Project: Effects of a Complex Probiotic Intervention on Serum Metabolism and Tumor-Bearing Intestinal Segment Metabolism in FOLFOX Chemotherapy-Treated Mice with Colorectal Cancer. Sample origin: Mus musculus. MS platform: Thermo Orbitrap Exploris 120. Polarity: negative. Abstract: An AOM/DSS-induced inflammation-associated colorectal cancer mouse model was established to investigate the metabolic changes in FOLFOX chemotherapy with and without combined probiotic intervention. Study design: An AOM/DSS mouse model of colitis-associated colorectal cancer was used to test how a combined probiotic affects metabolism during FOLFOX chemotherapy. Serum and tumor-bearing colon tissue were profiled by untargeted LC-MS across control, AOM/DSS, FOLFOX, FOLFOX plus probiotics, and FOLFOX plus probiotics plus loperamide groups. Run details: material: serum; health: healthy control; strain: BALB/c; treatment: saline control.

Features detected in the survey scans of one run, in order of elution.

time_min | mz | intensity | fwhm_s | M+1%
2.81 | 349.123 | 6.7e4 | 4 | -
2.81 | 218.093 | 6.6e4 | 5 | -
2.81 | 191.055 | 5.9e4 | 13 | -
2.81 | 260.979 | 5.8e4 | 14 | -
2.81 | 383.993 | 5.6e4 | 5 | -
2.81 | 262.048 | 5.0e4 | 5 | -
2.82 | 324.092 | 6.8e5 | 6 | -
2.82 | 83.013 | 5.2e5 | 4 | -
2.82 | 129.030 | 4.7e5 | 5 | -
2.82 | 309.092 | 4.6e5 | 5 | -
2.82 | 82.029 | 4.5e5 | 6 | -
2.82 | 299.005 | 3.7e5 | 5 | -
2.82 | 254.015 | 3.4e5 | 3 | -
2.82 | 285.100 | 3.3e5 | 6 | -
2.82 | 283.029 | 3.0e5 | 7 | -
2.82 | 179.064 | 2.9e5 | 11 | -
2.82 | 333.006 | 2.5e5 | 4 | -
2.82 | 99.008 | 2.4e5 | 5 | -
2.82 | 88.004 | 2.3e5 | 5 | -
2.82 | 284.043 | 2.2e5 | 11 | -
2.82 | 130.998 | 2.1e5 | 5 | -
2.82 | 89.027 | 2.0e5 | 11 | -
2.82 | 72.993 | 1.9e5 | 5 | -
2.82 | 401.074 | 1.7e5 | 3 | -
2.82 | 82.954 | 1.5e5 | 13 | -
2.82 | 321.066 | 1.5e5 | 5 | -
2.82 | 155.046 | 1.4e5 | 11 | -
2.82 | 223.019 | 1.4e5 | 4 | -
2.82 | 88.040 | 1.4e5 | 16 | -
2.82 | 179.039 | 1.4e5 | 9 | -
2.82 | 537.170 | 1.3e5 | 3 | -
2.82 | 162.022 | 1.2e5 | 3 | -
2.82 | 321.079 | 1.2e5 | 4 | -
2.82 | 220.995 | 1.1e5 | 6 | -
2.82 | 267.232 | 1.1e5 | 41 | -
2.82 | 293.048 | 1.1e5 | 7 | -
2.82 | 337.053 | 1.0e5 | 5 | -
2.82 | 261.058 | 9.0e4 | 4 | -
2.82 | 449.107 | 9.0e4 | 4 | -
2.82 | 509.038 | 8.7e4 | 4 | -
2.82 | 154.036 | 8.7e4 | 4 | -
2.82 | 314.979 | 8.1e4 | 3 | -
2.82 | 463.010 | 8.0e4 | 5 | -
2.82 | 153.016 | 7.9e4 | 3 | -
2.82 | 163.006 | 7.9e4 | 7 | -
2.82 | 133.014 | 7.6e4 | 15 | -
2.82 | 88.012 | 7.5e4 | 3 | -
2.82 | 320.985 | 7.5e4 | 4 | -
2.82 | 91.776 | 7.1e4 | 3 | -
2.82 | 175.024 | 6.7e4 | 3 | -
2.82 | 387.140 | 6.1e4 | 3 | -
2.82 | 298.993 | 5.8e4 | 3 | -
2.83 | 307.083 | 2.8e5 | 5 | -
2.83 | 230.046 | 2.7e5 | 3 | -
2.83 | 242.067 | 2.6e5 | 6 | -
2.83 | 311.060 | 2.5e5 | 7 | -
2.83 | 195.050 | 2.3e5 | 11 | -
2.83 | 357.108 | 1.9e5 | 3 | -
2.83 | 219.077 | 1.9e5 | 4 | -
2.83 | 150.039 | 1.8e5 | 3 | -
2.83 | 463.092 | 1.7e5 | 7 | -
2.83 | 381.007 | 1.6e5 | 4 | -
2.83 | 235.973 | 1.4e5 | 23 | -
2.83 | 160.061 | 1.4e5 | 3 | -
2.83 | 89.027 | 1.4e5 | 6 | -
2.83 | 203.022 | 1.3e5 | 35 | -
2.83 | 278.070 | 1.3e5 | 3 | -
2.83 | 174.992 | 1.1e5 | 16 | -
2.83 | 101.028 | 9.6e4 | 5 | -
2.83 | 260.077 | 9.0e4 | 3 | -
2.83 | 478.984 | 8.4e4 | 4 | -
2.83 | 163.061 | 7.2e4 | 5 | -
2.83 | 297.082 | 6.8e4 | 4 | -
2.83 | 308.097 | 6.2e4 | 3 | -
2.85 | 211.000 | 1.7e6 | 3 | -
2.85 | 179.107 | 3.4e5 | 2 | -
2.85 | 191.019 | 2.9e5 | 13 | -
2.85 | 210.016 | 1.8e5 | 10 | -
2.85 | 550.175 | 1.0e5 | 4 | -
2.85 | 254.220 | 9.8e4 | 39 | -
2.85 | 100.040 | 8.5e4 | 11 | -
2.85 | 157.025 | 7.2e4 | 5 | -
2.86 | 225.087 | 3.0e5 | 3 | -
2.86 | 223.096 | 2.8e5 | 3 | -
2.86 | 281.066 | 1.9e5 | 5 | -
2.86 | 155.001 | 1.9e5 | 44 | -
2.86 | 116.928 | 1.7e5 | 10 | -
2.86 | 248.059 | 1.4e5 | 4 | -
2.86 | 114.019 | 7.1e4 | 8 | -
2.87 | 137.035 | 5.1e5 | 3 | -
2.87 | 787.031 | 3.6e5 | 3 | -
2.87 | 646.046 | 3.4e5 | 3 | -
2.87 | 1146.100 | 2.8e5 | 3 | -
2.87 | 662.016 | 2.4e5 | 3 | -
2.87 | 181.000 | 2.1e5 | 7 | -
2.88 | 751.074 | 9.4e5 | 3 | -
2.88 | 235.081 | 3.7e5 | 4 | -
2.88 | 89.021 | 3.2e5 | 9 | -
2.88 | 278.980 | 3.1e5 | 5 | -
2.88 | 233.056 | 9.2e4 | 6 | -
2.88 | 80.965 | 8.1e4 | 4 | -
2.88 | 279.222 | 6.4e4 | 9 | -
2.88 | 110.024 | 5.5e4 | 9 | -
2.89 | 303.232 | 9.0e5 | 85 | -
2.89 | 474.108 | 2.5e5 | 3 | -
2.89 | 199.072 | 2.1e5 | 10 | -
2.89 | 1037.059 | 2.0e5 | 3 | -
2.89 | 81.953 | 1.5e5 | 5 | -
2.89 | 266.018 | 1.3e5 | 4 | -
2.89 | 152.002 | 1.2e5 | 9 | -
2.89 | 307.045 | 1.1e5 | 3 | -
2.89 | 379.067 | 9.2e4 | 7 | -
2.89 | 112.040 | 8.9e4 | 23 | -
2.89 | 338.011 | 5.8e4 | 5 | -
2.90 | 492.118 | 1.2e6 | 5 | 14
2.90 | 125.004 | 8.7e5 | 5 | -
2.90 | 286.059 | 8.5e5 | 5 | 11
2.90 | 555.153 | 6.2e5 | 5 | 22
2.90 | 521.032 | 5.4e5 | 3 | -
2.90 | 403.101 | 4.4e5 | 6 | -
2.90 | 771.059 | 4.1e5 | 3 | -
2.90 | 491.122 | 3.8e5 | 4 | -
2.90 | 396.005 | 3.7e5 | 3 | -
2.90 | 537.004 | 3.0e5 | 4 | -
2.90 | 554.156 | 2.9e5 | 5 | -
2.90 | 99.008 | 2.6e5 | 6 | -
2.90 | 331.011 | 1.9e5 | 4 | -
2.90 | 793.041 | 1.8e5 | 3 | -
2.90 | 934.026 | 1.4e5 | 3 | -
2.90 | 387.106 | 1.4e5 | 6 | -
2.90 | 789.027 | 1.4e5 | 3 | -
2.90 | 1059.038 | 1.4e5 | 3 | -
2.90 | 166.017 | 1.2e5 | 5 | -
2.90 | 328.235 | 1.1e5 | 35 | -
2.90 | 128.007 | 8.6e4 | 5 | -
2.91 | 125.006 | 1.8e6 | 5 | -
2.91 | 181.028 | 1.5e6 | 3 | -
2.91 | 286.977 | 1.1e6 | 3 | -
2.91 | 211.039 | 7.0e5 | 3 | -
2.91 | 281.996 | 6.8e5 | 6 | -
2.91 | 484.133 | 6.0e5 | 3 | -
2.91 | 97.029 | 3.8e5 | 9 | -
2.91 | 115.040 | 2.7e5 | 11 | -
2.91 | 433.973 | 2.6e5 | 5 | -
2.91 | 221.983 | 2.3e5 | 4 | -
2.91 | 309.064 | 2.2e5 | 3 | -
2.91 | 169.061 | 2.0e5 | 4 | -
2.91 | 227.128 | 2.0e5 | 4 | -
2.91 | 288.973 | 1.6e5 | 5 | -
2.91 | 122.975 | 1.6e5 | 13 | -
2.91 | 364.091 | 1.5e5 | 6 | -
2.91 | 459.294 | 1.5e5 | 3 | -
2.91 | 147.029 | 1.5e5 | 11 | -
2.91 | 428.991 | 1.5e5 | 3 | -
2.91 | 461.311 | 1.2e5 | 9 | -
2.91 | 173.081 | 1.1e5 | 6 | -
2.91 | 166.028 | 9.8e4 | 3 | -
2.91 | 357.108 | 8.4e4 | 3 | -
2.91 | 112.015 | 5.1e4 | 4 | -
2.91 | 248.972 | 5.1e4 | 11 | -
2.92 | 359.118 | 1.9e6 | 3 | 15
2.92 | 546.171 | 1.6e6 | 4 | -
2.92 | 95.013 | 1.5e6 | 3 | 7
2.92 | 201.025 | 1.0e6 | 35 | -
2.92 | 83.013 | 7.5e5 | 6 | -
2.92 | 695.174 | 6.5e5 | 3 | -
2.92 | 326.108 | 6.3e5 | 4 | -
2.92 | 206.010 | 5.9e5 | 4 | -
2.92 | 73.029 | 5.6e5 | 11 | -
2.92 | 72.017 | 4.2e5 | 4 | -
2.92 | 274.140 | 4.1e5 | 3 | -
2.92 | 268.066 | 3.4e5 | 3 | -
2.92 | 173.056 | 3.1e5 | 10 | -
2.92 | 205.052 | 2.9e5 | 5 | -
2.92 | 255.071 | 2.5e5 | 5 | -
2.92 | 88.004 | 2.4e5 | 3 | -
2.92 | 116.035 | 2.2e5 | 3 | -
2.92 | 363.998 | 2.1e5 | 5 | -
2.92 | 473.237 | 1.5e5 | 3 | -
2.92 | 226.082 | 1.4e5 | 11 | -
2.92 | 514.100 | 1.3e5 | 3 | -
2.92 | 379.972 | 1.2e5 | 4 | -
2.92 | 321.079 | 1.1e5 | 3 | -
2.92 | 103.028 | 1.1e5 | 10 | -
2.92 | 269.211 | 1.0e5 | 61 | -
2.92 | 81.034 | 1.0e5 | 5 | -
2.92 | 185.056 | 9.4e4 | 11 | -
2.92 | 325.183 | 9.0e4 | 3 | -
2.92 | 353.006 | 7.8e4 | 3 | -
2.92 | 395.097 | 7.4e4 | 10 | -
2.92 | 102.019 | 7.4e4 | 3 | -
2.92 | 331.082 | 7.1e4 | 8 | -
2.93 | 221.066 | 9.0e5 | 11 | 9
2.93 | 139.026 | 8.8e5 | 4 | -
2.93 | 183.035 | 3.5e5 | 5 | -
2.93 | 105.019 | 3.1e5 | 3 | -
2.93 | 103.003 | 3.0e5 | 11 | -
2.93 | 75.008 | 2.3e5 | 18 | -
2.93 | 299.005 | 1.9e5 | 4 | -
2.93 | 329.027 | 1.5e5 | 3 | -
